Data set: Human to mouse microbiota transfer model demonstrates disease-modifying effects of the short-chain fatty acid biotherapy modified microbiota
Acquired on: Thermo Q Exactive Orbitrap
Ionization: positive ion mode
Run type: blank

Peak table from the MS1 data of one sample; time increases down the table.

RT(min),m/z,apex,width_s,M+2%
27.61,145.0973,3.2e5,7,-
27.63,117.0701,3.2e5,22,-
27.63,111.1170,2.7e5,10,-
27.64,340.0969,4.3e5,9,-
27.64,191.1645,4.1e5,15,-
27.64,314.2700,3.0e5,13,-
27.66,135.1170,2.3e5,7,-
27.70,159.1130,3.2e5,15,-
27.72,142.0867,3.1e5,26,-
27.72,118.0653,3.0e5,22,-
27.72,199.1805,2.6e5,7,-
27.73,168.1135,2.7e5,15,-
27.75,145.1338,2.8e5,4,-
27.75,111.0442,1.8e5,19,-
27.76,241.1546,3.9e5,17,-
27.76,88.0758,2.7e5,33,-
27.76,173.1292,2.2e5,25,-
27.76,162.0766,2.0e5,9,-
27.78,179.1073,2.6e5,25,-
27.79,261.1599,3.1e5,20,-
27.79,182.1544,2.8e5,11,-
27.79,185.1291,2.4e5,5,-
27.79,136.0760,2.3e5,17,-
27.79,182.1291,1.7e5,7,-
27.81,217.1589,2.6e5,25,-
27.81,212.1756,2.3e5,4,-
27.81,404.2350,2.1e5,7,-
27.83,150.0917,3.8e5,25,-
27.83,152.0709,3.0e5,23,-
27.83,169.0975,2.9e5,9,-
27.84,187.1447,3.6e5,54,-
27.84,211.1082,2.7e5,22,-
27.84,200.1649,2.4e5,16,-
27.84,128.0821,2.4e5,13,-
27.84,215.0948,1.7e5,12,-
27.86,222.1858,2.6e5,6,-
27.86,190.1080,2.5e5,33,-
27.86,170.1541,2.1e5,11,-
27.86,144.0659,1.8e5,10,-
27.89,158.1180,2.7e5,23,-
27.90,145.0973,2.1e5,16,-
27.90,211.1701,1.7e5,7,-
27.92,193.0969,3.1e5,49,-
27.92,111.0556,1.9e5,14,-
27.93,340.8292,3.9e5,9,-
27.93,212.1285,3.4e5,9,-
27.93,245.1399,2.3e5,12,-
27.93,236.1649,2.2e5,8,-
27.93,212.1758,1.9e5,10,-
27.95,123.0405,4.1e5,52,-
27.95,310.2430,3.3e5,6,-
27.95,231.1243,2.7e5,20,-
27.95,619.4782,2.0e5,12,-
27.95,144.1020,1.6e5,9,-
27.96,210.1496,3.3e5,13,-
27.96,173.1369,2.8e5,25,-
27.96,296.9185,2.0e5,12,-
27.96,195.1136,1.7e5,17,-
27.96,224.1008,1.6e5,5,-
28.00,97.9915,4.6e5,63,-
28.00,515.3510,2.1e5,17,-
28.00,203.1072,1.9e5,7,-
28.00,146.1652,1.2e5,7,-
28.01,183.0807,2.6e5,10,-
28.03,235.1698,3.0e5,5,-
28.03,461.8562,2.6e5,7,-
28.03,188.1289,1.8e5,11,-
28.04,179.0641,3.3e5,10,-
28.04,145.1341,1.9e5,8,-
28.04,212.0335,1.6e5,10,-
28.04,110.0603,1.5e5,6,-
28.06,136.0622,2.6e5,5,-
28.06,404.7326,2.5e5,5,-
28.06,114.0552,1.5e5,12,-
28.07,122.0602,4.3e5,25,-
28.07,128.1071,2.6e5,20,-
28.07,566.4285,2.4e5,7,-
28.07,128.0821,2.2e5,5,-
28.07,162.0765,2.2e5,8,-
28.07,173.0813,1.6e5,15,-
28.10,340.0949,3.7e5,18,-
28.10,141.1140,2.8e5,29,-
28.12,257.1501,2.6e5,33,-
28.14,274.9106,2.8e5,29,-
28.14,143.0400,2.4e5,6,-
28.14,136.0220,2.1e5,7,-
28.14,163.1234,2.0e5,9,-
28.14,92.0427,2.0e5,23,-
28.15,340.8175,3.7e5,11,-
28.15,340.1040,2.6e5,31,-
28.15,185.1289,1.9e5,9,-
28.15,125.0712,1.8e5,16,-
28.17,202.2168,2.8e5,5,-
28.17,314.2701,2.2e5,9,-
28.18,299.2594,4.1e5,19,-
28.18,165.0662,4.0e5,27,-
28.20,130.9668,4.6e5,18,-
28.20,332.2583,4.1e5,18,-
28.20,340.9272,2.5e5,12,-
28.20,109.1014,2.4e5,7,-
28.20,209.1550,2.2e5,12,-
28.23,680.4528,3.0e5,24,-
28.26,146.0814,3.6e5,19,-
28.29,95.0605,4.1e5,27,-
28.30,177.1279,3.2e5,32,-
28.30,210.1495,2.9e5,10,-
28.32,162.9295,2.6e5,12,-
28.32,182.1542,2.4e5,15,-
28.32,393.3132,2.2e5,6,-
28.34,271.2268,3.4e5,35,-
28.34,340.5934,2.5e5,9,-
28.35,124.0396,3.1e5,12,-
28.35,142.0867,2.7e5,6,-
28.37,103.9557,4.0e5,35,-
28.37,299.2591,3.9e5,19,-
28.37,288.0925,2.6e5,7,-
28.38,132.1023,3.0e5,11,-
28.38,142.1231,2.3e5,6,-
28.40,476.3285,4.7e5,35,-
28.41,464.3349,4.6e5,13,-
28.41,250.0515,4.0e5,16,-
28.41,404.2343,3.3e5,23,-
28.41,92.0429,3.2e5,27,-
28.41,111.0442,2.7e5,10,-
28.44,227.1525,4.7e5,4,-
28.46,111.0555,2.7e5,18,-
28.47,163.1333,2.8e5,12,-
28.47,88.0758,2.0e5,9,-
28.49,352.2525,4.5e5,12,-
28.49,123.0405,3.4e5,16,-
28.49,125.0714,2.2e5,8,-
28.50,236.0743,2.9e5,10,-
28.52,461.8570,3.1e5,13,-
28.52,340.9270,1.9e5,9,-
28.54,401.2477,3.6e5,20,-
28.54,156.1135,2.9e5,21,-
28.54,210.1496,2.5e5,7,-
28.54,182.1544,2.4e5,19,-
28.54,435.3360,2.3e5,14,-
28.55,136.0219,3.3e5,25,-
28.55,180.1026,2.9e5,25,-
28.55,145.9859,2.3e5,37,-
28.55,158.1653,1.7e5,14,-
28.57,156.1023,2.5e5,20,-
28.57,158.1181,2.2e5,19,-
28.58,113.0711,3.2e5,28,-
28.58,353.2073,2.9e5,15,-
28.60,340.4205,3.6e5,10,-
28.60,340.0874,3.1e5,9,-
28.60,139.0506,2.3e5,75,-
28.61,404.7319,3.1e5,18,-
28.61,302.5659,2.7e5,19,-
28.61,224.1857,1.7e5,16,-
28.63,152.0169,2.4e5,17,-
28.63,190.1082,2.4e5,5,-
28.64,319.0551,2.9e5,61,-
28.64,240.1319,2.5e5,17,-
28.64,155.1070,1.9e5,14,-
28.64,138.0665,1.3e5,22,-
28.66,453.2591,3.8e5,10,-
28.66,343.1540,3.2e5,25,-
28.66,172.1702,2.3e5,12,-
28.66,165.0664,2.1e5,22,-
28.66,145.0975,1.8e5,7,-
28.67,453.4486,4.0e5,17,-
28.67,214.1002,1.9e5,13,-
28.67,198.1496,1.8e5,7,-
28.67,199.1699,1.8e5,16,-
28.67,146.1654,1.6e5,6,-
28.69,234.1857,3.4e5,21,-
28.69,147.9597,2.4e5,74,-
28.69,337.1984,2.1e5,6,-
28.69,128.1072,1.6e5,13,-
28.69,111.0443,1.4e5,14,-
28.71,85.0761,3.4e5,10,-
28.71,198.0049,2.2e5,17,-
28.71,163.1333,2.2e5,14,-
28.71,384.2225,1.8e5,15,-
28.71,126.1029,1.6e5,18,-
28.71,329.0067,1.3e5,11,-
28.71,109.1014,1.2e5,15,-
28.72,172.1168,1.4e5,12,-
28.74,151.0973,2.6e5,13,-
28.74,340.0931,2.3e5,10,-
28.74,100.1091,1.8e5,10,-
28.74,202.2172,1.4e5,9,-
28.74,238.1807,1.4e5,18,-
28.74,210.1239,1.3e5,7,-
28.74,100.0394,1.0e5,16,-
28.75,332.2583,1.9e5,10,-
28.75,310.2009,1.2e5,10,-
28.77,343.2938,2.5e5,12,-
28.77,247.1797,1.6e5,14,-
28.77,164.0791,1.5e5,9,-
28.77,132.9650,1.2e5,29,-
28.80,316.2859,1.7e5,12,-
28.80,217.1592,1.3e5,8,-
28.81,337.1988,1.6e5,8,-
28.81,169.0338,1.3e5,9,-
28.81,136.0621,1.2e5,15,-
28.81,253.1919,1.2e5,7,-
28.81,136.0759,1.1e5,9,-
28.81,194.1546,1.1e5,8,-
28.81,199.1235,1.1e5,6,-
28.81,173.1369,1.1e5,11,-
28.81,212.1650,9.4e4,9,-
28.83,498.3428,2.4e5,10,-
28.83,294.2070,1.7e5,10,-
28.83,102.0552,8.7e4,10,-
28.85,232.9373,1.6e5,72,-
28.85,236.0739,1.5e5,15,-
28.85,179.1072,1.4e5,21,-
28.85,253.1800,1.1e5,10,-
28.85,185.1289,1.0e5,11,-
28.85,310.2429,8.7e4,9,-
28.86,166.0886,1.8e5,14,-
28.86,304.2488,1.4e5,10,-
28.86,235.9134,1.3e5,15,-
28.86,235.1699,1.2e5,10,-
28.86,128.9328,1.1e5,43,-
28.86,272.2591,1.1e5,14,-
28.86,211.1084,1.0e5,10,-
28.86,154.0977,9.7e4,7,-
28.86,191.1647,9.2e4,8,-
28.86,630.5494,8.6e4,9,-
28.91,85.0761,2.7e5,5,-
28.91,110.0715,2.4e5,12,-
28.91,125.0825,1.3e5,11,-
28.91,144.0770,1.3e5,5,-
28.91,172.0722,1.3e5,9,-
28.96,166.0895,1.5e5,17,-
29.02,212.0567,9.9e4,9,-
29.12,85.0762,2.6e5,8,-
29.20,156.0771,9.1e4,57,-
29.22,192.9451,1.5e5,59,-
29.23,212.1290,1.2e5,8,-
29.26,340.3031,1.0e5,11,-
29.30,198.1286,1.5e5,29,-
29.35,166.0894,1.3e5,12,-
29.36,298.9091,1.3e5,47,-
29.51,85.0762,3.8e5,4,-
29.51,110.0715,3.3e5,7,-
29.51,128.0821,2.8e5,8,-
29.51,101.0711,2.4e5,7,-
29.51,98.0714,1.6e5,44,-
29.51,144.0770,1.5e5,7,-
29.57,166.0892,1.2e5,57,-
29.70,340.2263,1.1e5,32,-
29.83,340.1920,9.1e4,8,-
29.90,100.0758,3.0e5,103,-
30.03,235.9133,9.9e4,21,-
30.09,85.0762,2.6e5,9,-
30.11,340.3280,9.6e4,15,-
30.33,85.0761,4.1e5,5,-
30.33,110.0714,2.7e5,4,-
30.33,115.0868,1.2e5,10,-
30.43,340.1913,1.3e5,25,-
30.43,340.3162,9.7e4,21,-
30.43,166.0876,8.6e4,11,-
30.53,119.0818,2.5e5,8,-
30.55,103.0867,3.8e5,5,-
30.55,100.1122,9.8e4,26,-
30.63,126.1029,1.3e5,6,-
30.67,340.1789,9.3e4,9,-
30.74,119.0818,4.0e5,12,-
30.74,85.0761,2.7e5,15,-
30.77,100.1122,1.1e5,21,-
30.79,340.3399,8.8e4,39,-
30.89,340.1919,1.4e5,12,-
30.89,227.1394,1.0e5,17,-
30.89,340.3159,9.3e4,30,-
30.93,340.2941,1.2e5,27,-
31.11,103.0868,4.0e5,6,-
31.27,340.2037,9.0e4,10,-
31.29,103.0868,2.2e5,4,-
31.39,166.0882,9.9e4,66,-
31.40,103.0868,3.9e5,4,-
31.50,128.0821,1.8e5,6,-
31.52,103.0868,3.7e5,5,-
31.52,119.0818,2.5e5,6,-
31.52,85.0762,1.7e5,8,-
31.52,340.2264,1.3e5,104,-
31.53,235.9130,1.2e5,13,-
31.69,340.1922,1.3e5,23,-
31.69,179.0935,1.3e5,6,-
31.84,103.0868,4.7e5,4,-
31.84,85.0761,2.2e5,6,-
31.84,172.0720,9.3e4,13,-
